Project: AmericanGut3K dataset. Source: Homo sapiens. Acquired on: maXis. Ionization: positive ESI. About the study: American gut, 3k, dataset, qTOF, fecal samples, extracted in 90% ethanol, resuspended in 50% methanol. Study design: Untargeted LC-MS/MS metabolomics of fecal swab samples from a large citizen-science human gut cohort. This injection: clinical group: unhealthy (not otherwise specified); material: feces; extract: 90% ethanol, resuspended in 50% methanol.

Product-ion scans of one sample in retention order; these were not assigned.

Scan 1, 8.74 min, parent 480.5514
m/z 76.075 <73>  87.042 <70>  98.104 <84>  147.112 <81>  149.139 <81>  152.007 <62>  200.192 <70>  304.753 <81>  332.987 <67>  349.310 <79>  361.743 <53>  379.184 <51>  409.384 <70>  421.353 <65>  427.394 <73>  432.330 <53>  436.463 <90>  464.443 <70>  480.547 <999>.

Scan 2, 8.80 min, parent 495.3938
m/z 98.984 <999>  116.995 <96>  117.095 <58>  242.284 <80>  267.173 <121>  268.173 <71>  333.328 <45>  422.133 <42>  435.360 <175>  436.365 <55>  457.338 <60>  458.352 <41>  486.033 <42>  492.553 <48>  493.213 <45>  493.544 <119>.

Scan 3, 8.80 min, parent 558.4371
m/z 81.034 <63>  98.983 <110>  99.081 <82>  108.086 <63>  117.089 <344>  118.094 <177>  123.090 <148>  124.086 <999>  125.073 <108>  135.096 <80>  147.110 <82>  157.107 <70>  166.131 <61>  175.130 <306>  185.136 <65>  195.798 <70>  215.117 <61>  215.145 <279>  233.145 <63>  233.173 <180>  234.168 <61>  244.161 <70>  291.207 <127>  311.714 <63>  337.247 <65>  556.371 <95>  556.450 <82>  558.442 <82>.

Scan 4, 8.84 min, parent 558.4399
m/z 81.032 <161>  84.043 <201>  97.103 <132>  117.065 <47>  117.089 <324>  124.087 <999>  125.085 <101>  131.899 <60>  149.135 <116>  157.081 <54>  175.131 <176>  186.115 <105>  197.073 <76>  197.136 <52>  215.142 <69>  230.202 <47>  243.163 <62>  255.213 <60>  291.203 <62>  313.201 <58>  328.215 <51>  340.258 <51>  358.283 <105>  419.305 <52>  466.714 <60>  477.394 <71>  556.351 <74>  556.442 <69>.

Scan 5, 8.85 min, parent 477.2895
m/z 98.984 <999>  116.993 <96>  267.172 <117>  435.361 <177>.

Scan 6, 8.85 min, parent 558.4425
m/z 81.032 <245>  87.042 <52>  98.986 <80>  117.090 <191>  123.090 <134>  124.086 <999>  125.088 <165>  126.066 <132>  131.089 <48>  175.133 <116>  205.126 <48>  209.035 <60>  215.146 <57>  233.170 <116>  236.098 <51>  249.183 <72>  273.187 <52>  301.222 <60>  323.141 <57>  345.280 <51>  359.265 <49>  371.243 <103>  390.928 <54>  409.273 <49>  421.319 <48>  469.328 <59>  525.268 <51>  555.417 <60>.

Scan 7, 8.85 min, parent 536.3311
m/z 85.065 <92>  101.069 <350>  147.118 <80>  151.108 <77>  177.011 <95>  198.910 <480>  223.059 <72>  253.041 <72>  267.188 <75>  271.259 <95>  281.291 <279>  282.251 <89>  282.279 <999>  299.288 <92>  325.081 <75>  333.070 <83>  365.164 <103>  366.172 <161>  367.094 <83>  371.028 <95>  383.183 <92>  415.280 <129>  421.232 <126>  475.229 <83>  477.286 <279>  495.301 <118>  499.279 <172>  533.357 <149>.

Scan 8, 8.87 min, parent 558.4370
m/z 98.986 <76>  124.086 <999>  125.084 <72>  126.064 <56>  145.102 <62>  175.133 <76>  186.123 <65>  197.120 <42>  389.241 <42>  447.297 <47>  515.334 <49>.

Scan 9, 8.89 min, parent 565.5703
m/z 89.060 <71>  110.101 <85>  117.088 <248>  127.146 <104>  130.064 <96>  132.098 <76>  229.112 <76>  235.181 <99>  254.168 <99>  258.278 <73>  281.300 <223>  282.280 <852>  283.289 <104>  299.307 <96>  299.705 <87>  310.312 <545>  311.310 <350>  327.344 <124>  371.246 <73>  469.783 <104>  507.283 <79>  546.501 <79>  548.518 <133>  562.326 <195>  562.497 <90>  563.273 <73>  563.382 <85>  565.569 <999>.

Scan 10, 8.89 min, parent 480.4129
m/z 98.984 <999>  116.995 <61>  124.938 <52>  135.101 <54>  180.092 <54>  226.216 <45>  253.027 <50>  255.281 <47>  267.168 <149>  268.184 <47>  280.195 <52>  282.855 <47>  329.228 <47>  371.150 <45>  425.498 <54>  431.212 <59>  432.344 <65>  433.345 <47>  434.358 <47>  436.358 <187>  437.366 <56>  465.223 <52>  475.962 <43>  478.354 <56>  478.538 <65>.

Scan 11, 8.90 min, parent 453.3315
m/z 87.043 <54>  98.982 <134>  117.002 <86>  184.174 <57>  187.036 <844>  267.171 <96>  283.170 <48>  284.166 <52>  284.814 <36>  285.177 <38>  311.178 <46>  450.470 <38>  453.336 <999>.

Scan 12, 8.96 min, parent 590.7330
m/z 83.088 <156>  117.091 <365>  123.121 <113>  153.105 <117>  168.077 <165>  172.123 <130>  191.125 <122>  204.150 <113>  215.142 <139>  233.179 <269>  244.164 <130>  247.112 <135>  247.821 <148>  289.222 <152>  302.198 <130>  306.210 <143>  309.309 <113>  310.310 <699>  338.358 <139>  345.216 <126>  352.256 <200>  368.282 <126>  541.145 <278>  573.394 <117>  587.548 <999>  588.548 <382>  588.669 <113>  590.731 <869>.

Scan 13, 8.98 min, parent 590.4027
m/z 95.079 <54>  98.988 <73>  117.088 <79>  135.096 <56>  139.052 <46>  152.001 <53>  168.079 <61>  215.132 <59>  233.178 <135>  243.151 <58>  267.173 <94>  282.157 <46>  310.311 <139>  348.271 <56>  355.066 <48>  380.229 <71>  383.267 <46>  409.266 <46>  503.655 <54>  546.807 <54>  569.484 <48>  570.403 <66>  584.128 <46>  587.545 <999>  588.403 <109>  588.552 <496>  588.891 <79>  590.405 <917>.

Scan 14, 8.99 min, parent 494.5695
m/z 85.102 <14>  98.984 <278>  116.994 <25>  157.100 <13>  242.288 <15>  267.172 <40>  270.309 <11>  435.359 <48>  436.356 <15>  453.335 <15>  457.344 <15>  494.565 <999>.

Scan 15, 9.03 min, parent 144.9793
m/z 85.038 <42>  86.063 <46>  87.021 <52>  104.044 <191>  121.965 <999>  123.968 <48>  131.961 <107>  144.981 <457>.

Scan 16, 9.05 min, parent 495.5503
m/z 98.984 <999>  133.088 <41>  187.037 <184>  188.043 <41>  242.282 <60>  267.169 <115>  268.175 <76>  270.322 <47>  293.244 <49>  435.350 <113>  436.360 <44>  453.331 <140>  454.335 <75>  457.348 <97>  493.238 <62>.

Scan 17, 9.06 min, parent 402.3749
m/z 150.092 <146>  162.904 <46>  190.900 <31>  217.168 <54>  285.819 <44>  400.314 <41>  402.375 <999>.

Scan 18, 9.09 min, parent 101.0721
m/z 100.075 <146>  100.989 <42>  101.071 <999>.

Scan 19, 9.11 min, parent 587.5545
m/z 115.071 <21>  117.090 <154>  133.081 <22>  145.101 <18>  146.111 <42>  154.120 <23>  175.130 <100>  195.147 <24>  204.158 <28>  222.136 <19>  232.888 <18>  233.175 <69>  234.180 <33>  320.236 <34>  323.267 <20>  350.258 <23>  387.734 <23>  428.265 <21>  443.358 <23>  465.463 <26>  500.904 <23>  512.559 <20>  558.027 <35>  559.020 <17>  584.545 <18>  585.135 <18>  585.427 <27>  587.549 <999>.

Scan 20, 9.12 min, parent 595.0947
m/z 81.031 <207>  99.081 <96>  101.095 <73>  117.090 <999>  118.092 <80>  135.104 <71>  175.131 <198>  177.116 <76>  186.122 <153>  215.145 <193>  233.175 <120>  244.157 <136>  251.183 <78>  259.833 <116>  273.183 <91>  292.222 <80>  310.312 <166>  327.331 <82>  337.276 <75>  340.245 <80>  355.068 <78>  389.255 <115>  429.287 <71>  500.325 <69>  529.589 <75>  591.477 <80>  593.398 <107>  593.515 <87>.

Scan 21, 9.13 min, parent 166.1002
m/z 84.038 <44>  100.066 <47>  123.053 <42>  124.088 <928>  125.070 <113>  149.081 <102>  150.064 <86>  166.097 <999>.

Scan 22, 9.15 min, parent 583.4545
m/z 80.948 <36>  81.031 <27>  99.080 <38>  101.091 <43>  117.090 <42>  166.127 <34>  171.143 <34>  175.135 <75>  233.115 <26>  263.240 <24>  271.201 <23>  284.813 <27>  286.865 <29>  296.281 <23>  297.292 <23>  412.900 <25>  465.460 <43>  524.838 <34>  580.268 <27>  580.384 <34>  580.494 <30>  580.547 <52>  581.268 <50>  581.369 <22>  581.413 <106>  581.528 <21>  581.914 <102>  583.453 <999>.

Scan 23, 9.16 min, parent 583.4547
m/z 77.059 <19>  98.983 <37>  116.992 <16>  117.088 <44>  133.087 <20>  157.120 <23>  166.130 <21>  175.130 <33>  215.145 <20>  282.275 <18>  283.263 <32>  309.951 <22>  331.216 <17>  349.268 <18>  361.305 <16>  457.342 <20>  542.270 <17>  545.503 <32>  563.560 <17>  580.178 <20>  580.551 <20>  581.202 <18>  581.276 <35>  581.418 <63>  581.519 <35>  581.565 <18>  581.919 <22>  583.455 <999>.

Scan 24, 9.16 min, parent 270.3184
m/z 85.098 <916>  90.052 <444>  93.069 <722>  158.156 <638>  184.888 <999>  187.094 <583>  209.154 <888>  228.122 <444>  254.214 <638>.

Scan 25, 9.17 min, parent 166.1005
m/z 106.053 <49>  124.087 <999>  125.070 <162>  125.091 <43>  148.090 <47>  149.069 <41>  149.089 <41>  150.069 <41>.

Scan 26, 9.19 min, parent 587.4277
m/z 87.037 <152>  98.982 <100>  100.084 <105>  108.085 <181>  115.072 <105>  117.090 <999>  118.097 <143>  137.080 <119>  147.118 <152>  157.121 <138>  162.111 <105>  171.118 <133>  175.137 <566>  225.227 <114>  233.137 <105>  233.172 <409>  292.233 <100>  309.226 <100>  311.268 <100>  352.249 <124>  464.297 <152>  495.894 <152>  541.503 <138>  567.501 <119>  583.870 <119>  584.473 <138>  585.056 <614>  585.467 <138>.

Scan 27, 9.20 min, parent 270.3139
m/z 85.102 <58>  99.115 <24>  123.083 <23>  125.133 <30>  174.084 <31>  187.152 <25>  203.009 <37>  227.248 <30>  230.145 <19>  253.076 <27>  270.317 <999>.

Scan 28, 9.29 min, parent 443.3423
m/z 81.069 <577>  89.061 <644>  175.134 <622>  205.191 <533>  233.023 <377>  307.293 <444>  379.333 <555>  383.680 <599>  399.236 <933>  440.515 <533>  440.967 <466>  441.288 <999>  441.349 <422>  441.417 <444>.

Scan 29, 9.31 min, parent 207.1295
m/z 83.059 <153>  124.052 <139>  124.084 <108>  125.073 <77>  148.088 <288>  149.093 <117>  150.067 <225>  165.110 <999>  166.095 <554>  167.084 <220>  168.085 <162>  180.134 <121>.

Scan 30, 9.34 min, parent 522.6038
m/z 87.056 <194>  90.979 <380>  115.076 <194>  123.114 <177>  131.087 <194>  175.112 <248>  177.115 <230>  190.899 <716>  270.320 <203>  329.168 <248>  349.168 <212>  393.148 <186>  405.258 <141>  429.172 <150>  436.367 <309>  474.481 <150>  477.379 <168>  478.821 <177>  479.094 <150>  479.308 <168>  480.330 <548>  509.406 <150>  515.068 <186>  519.045 <150>  519.371 <141>  520.581 <999>  520.898 <248>.
